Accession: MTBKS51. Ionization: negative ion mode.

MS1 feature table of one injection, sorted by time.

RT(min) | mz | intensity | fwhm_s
6.45 | 146.941 | 2.2e1 | 6
6.45 | 603.344 | 9.1e0 | 4
6.46 | 183.018 | 1.5e1 | 3
6.46 | 605.363 | 1.3e1 | 4
6.46 | 633.249 | 1.1e1 | 5
6.48 | 101.941 | 8.2e0 | 6
6.49 | 768.125 | 2.8e1 | 6
6.49 | 103.922 | 1.7e1 | 6
6.49 | 262.867 | 1.3e1 | 3
6.49 | 144.928 | 1.3e1 | 5
6.50 | 493.234 | 1.1e1 | 4
6.50 | 118.996 | 9.1e0 | 7
6.51 | 102.953 | 3.9e1 | 9
6.51 | 134.901 | 7.6e0 | 5
6.51 | 525.195 | 5.1e0 | 2
6.52 | 146.941 | 1.6e1 | 6
6.53 | 217.872 | 7.9e0 | 5
6.54 | 575.307 | 2.0e1 | 5
6.54 | 112.988 | 8.1e0 | 7
6.55 | 479.122 | 1.6e1 | 4
6.55 | 183.015 | 1.2e1 | 3
6.55 | 162.991 | 1.6e1 | 6
6.55 | 103.921 | 1.5e1 | 3
6.57 | 605.332 | 1.1e1 | 5
6.57 | 779.345 | 9.9e0 | 5
6.58 | 117.931 | 1.9e1 | 20
6.58 | 134.991 | 1.3e1 | 3
6.58 | 647.283 | 1.1e1 | 7
6.58 | 218.874 | 1.0e1 | 7
6.59 | 206.977 | 2.7e1 | 15
6.60 | 603.345 | 2.6e1 | 5
6.60 | 125.930 | 1.1e1 | 10
6.60 | 472.201 | 1.1e1 | 7
6.60 | 178.979 | 1.5e1 | 6
6.60 | 125.878 | 1.0e1 | 6
6.61 | 145.931 | 1.8e1 | 11
6.61 | 805.271 | 9.0e0 | 6
6.62 | 471.198 | 3.4e1 | 8
6.62 | 100.936 | 2.3e1 | 19
6.62 | 469.176 | 1.2e1 | 9
6.62 | 130.901 | 5.1e0 | 5
6.63 | 178.985 | 9.1e0 | 5
6.63 | 162.898 | 6.1e0 | 6
6.63 | 695.327 | 5.1e0 | 2
6.64 | 789.233 | 5.1e0 | 4
6.65 | 144.927 | 1.5e1 | 6
6.65 | 145.936 | 1.4e1 | 4
6.65 | 134.901 | 7.1e0 | 7
6.66 | 146.945 | 1.9e1 | 7
6.66 | 172.872 | 9.1e0 | 5
6.66 | 102.953 | 2.5e1 | 5
6.66 | 190.928 | 1.1e1 | 6
6.67 | 134.993 | 1.6e1 | 4
6.67 | 600.232 | 6.1e0 | 5
6.67 | 165.911 | 5.9e0 | 5
6.68 | 146.939 | 2.2e1 | 9
6.68 | 619.317 | 2.1e1 | 4
6.68 | 691.251 | 7.1e0 | 4
6.69 | 583.266 | 6.4e1 | 9
6.69 | 745.180 | 2.9e1 | 6
6.70 | 698.177 | 4.2e1 | 4
6.70 | 478.204 | 4.1e1 | 7
6.70 | 633.261 | 3.8e1 | 3
6.70 | 162.987 | 1.7e1 | 2
6.70 | 599.260 | 1.5e1 | 4
6.70 | 761.178 | 8.5e0 | 4
6.71 | 677.246 | 6.0e1 | 9
6.71 | 490.126 | 5.9e1 | 3
6.71 | 627.253 | 3.9e1 | 6
6.71 | 615.257 | 3.7e1 | 7
6.71 | 103.923 | 1.7e1 | 13
6.71 | 118.999 | 9.1e0 | 6
6.71 | 506.124 | 6.7e1 | 4
6.71 | 492.118 | 2.2e1 | 11
6.71 | 144.932 | 1.6e1 | 10
6.71 | 625.224 | 1.3e1 | 4
6.71 | 187.858 | 8.1e0 | 5
6.71 | 210.957 | 6.1e0 | 3
6.71 | 735.190 | 5.1e0 | 4
6.72 | 571.268 | 1.6e1 | 6
6.72 | 134.988 | 1.4e1 | 5
6.73 | 618.234 | 1.6e1 | 6
6.73 | 640.180 | 6.1e0 | 5
6.74 | 661.249 | 3.5e1 | 7
6.74 | 623.210 | 2.2e1 | 3
6.75 | 115.922 | 2.9e1 | 4
6.75 | 206.980 | 2.5e1 | 3
6.75 | 117.929 | 2.0e1 | 10
6.75 | 701.197 | 1.6e1 | 3
6.75 | 173.874 | 1.5e1 | 6
6.78 | 118.996 | 1.1e1 | 7
6.78 | 187.980 | 6.1e0 | 8
6.79 | 698.180 | 2.0e1 | 3
6.79 | 145.936 | 2.0e1 | 5
6.79 | 101.937 | 1.2e1 | 5
6.79 | 180.904 | 6.1e0 | 4
6.80 | 534.087 | 1.8e1 | 6
6.80 | 146.943 | 1.5e1 | 5
6.80 | 144.926 | 1.5e1 | 4
6.80 | 174.880 | 1.1e1 | 5
6.80 | 112.988 | 7.1e0 | 5
6.82 | 102.952 | 3.8e1 | 58
6.83 | 145.930 | 1.9e1 | 5
6.83 | 178.984 | 1.3e1 | 5
6.85 | 134.990 | 1.6e1 | 21
6.85 | 543.315 | 9.1e0 | 5
6.85 | 190.878 | 7.1e0 | 3
6.86 | 101.942 | 1.1e1 | 3
6.87 | 480.266 | 5.4e1 | 5
6.87 | 144.923 | 1.3e1 | 2
6.87 | 127.949 | 5.1e0 | 4
6.87 | 172.869 | 5.1e0 | 9
6.88 | 262.867 | 1.5e1 | 8
6.89 | 437.240 | 2.9e1 | 10
6.90 | 137.011 | 4.2e1 | 11
6.90 | 146.943 | 2.3e1 | 3
6.90 | 125.879 | 8.1e0 | 10
6.92 | 492.109 | 1.2e1 | 9
6.92 | 631.238 | 1.0e1 | 5
6.93 | 145.933 | 1.8e1 | 8
6.93 | 143.111 | 7.1e0 | 4
6.93 | 128.931 | 5.1e0 | 4
6.93 | 480.256 | 3.9e1 | 5
6.93 | 162.989 | 1.7e1 | 8
6.93 | 573.283 | 9.1e0 | 4
6.93 | 125.879 | 8.1e0 | 10
6.93 | 123.902 | 6.1e0 | 3
6.94 | 183.017 | 1.8e1 | 3
6.94 | 623.170 | 1.8e1 | 5
6.94 | 143.992 | 5.2e0 | 2
6.95 | 119.000 | 7.1e0 | 4
6.95 | 605.360 | 6.9e0 | 3
6.95 | 165.907 | 6.1e0 | 5
6.96 | 679.360 | 5.1e0 | 4
6.97 | 217.875 | 9.1e0 | 4
6.98 | 117.929 | 1.8e1 | 8
6.99 | 134.994 | 1.4e1 | 8
7.00 | 125.937 | 1.0e1 | 4
7.00 | 469.791 | 1.0e1 | 7
7.01 | 144.931 | 1.6e1 | 11
7.03 | 103.922 | 2.1e1 | 6
7.03 | 190.929 | 1.0e1 | 9
7.04 | 206.978 | 3.2e1 | 17
7.05 | 162.986 | 1.4e1 | 5
7.05 | 756.619 | 5.1e0 | 5
7.06 | 173.875 | 1.8e1 | 11
7.06 | 643.275 | 8.1e0 | 4
7.07 | 129.931 | 5.1e0 | 7
7.08 | 145.935 | 1.8e1 | 8
7.09 | 118.926 | 7.1e0 | 5
7.10 | 134.898 | 6.5e0 | 7
7.10 | 103.924 | 2.0e1 | 5
7.10 | 130.896 | 5.1e0 | 6
7.11 | 135.902 | 9.3e0 | 7
7.13 | 125.875 | 8.6e0 | 3
7.14 | 100.936 | 2.7e1 | 31
7.14 | 134.990 | 1.6e1 | 21
7.17 | 117.933 | 1.6e1 | 3
7.17 | 118.998 | 1.1e1 | 5
7.18 | 173.878 | 1.7e1 | 7
7.18 | 151.929 | 5.1e0 | 5
7.19 | 115.924 | 4.2e1 | 58
7.19 | 183.016 | 1.4e1 | 6
7.20 | 187.860 | 1.1e1 | 4
7.20 | 127.935 | 6.1e0 | 4
7.21 | 114.939 | 1.0e1 | 10
7.22 | 162.987 | 1.7e1 | 8
7.22 | 104.933 | 6.1e0 | 5
7.24 | 217.863 | 8.1e0 | 5
7.24 | 169.885 | 8.1e0 | 4
7.24 | 118.996 | 7.1e0 | 4
7.24 | 623.351 | 6.7e0 | 2
7.25 | 146.941 | 2.2e1 | 8
7.25 | 112.989 | 7.1e0 | 7
7.26 | 143.993 | 5.1e0 | 4
7.26 | 206.974 | 3.3e1 | 5
7.27 | 144.926 | 1.7e1 | 10
7.29 | 100.933 | 2.8e1 | 8
7.29 | 145.936 | 2.0e1 | 4
7.29 | 144.929 | 1.7e1 | 5
7.29 | 565.300 | 1.7e1 | 3
7.29 | 101.941 | 1.6e1 | 5
7.29 | 529.262 | 6.1e0 | 6
7.31 | 125.877 | 8.1e0 | 6
7.31 | 127.934 | 5.1e0 | 5
7.31 | 471.223 | 5.1e0 | 3
7.33 | 242.179 | 6.2e1 | 3
7.33 | 174.880 | 1.2e1 | 6
7.35 | 187.852 | 1.0e1 | 2
7.36 | 493.272 | 1.5e1 | 3
7.37 | 117.932 | 2.9e1 | 5
7.37 | 137.902 | 4.5e0 | 3
7.37 | 134.991 | 1.7e1 | 5
7.37 | 161.049 | 5.1e0 | 5
7.38 | 566.301 | 6.1e0 | 6
7.39 | 350.855 | 7.9e0 | 4
7.40 | 178.986 | 1.2e1 | 9
7.40 | 477.101 | 8.1e0 | 4
7.41 | 146.941 | 2.3e1 | 9
7.41 | 215.875 | 5.1e0 | 3
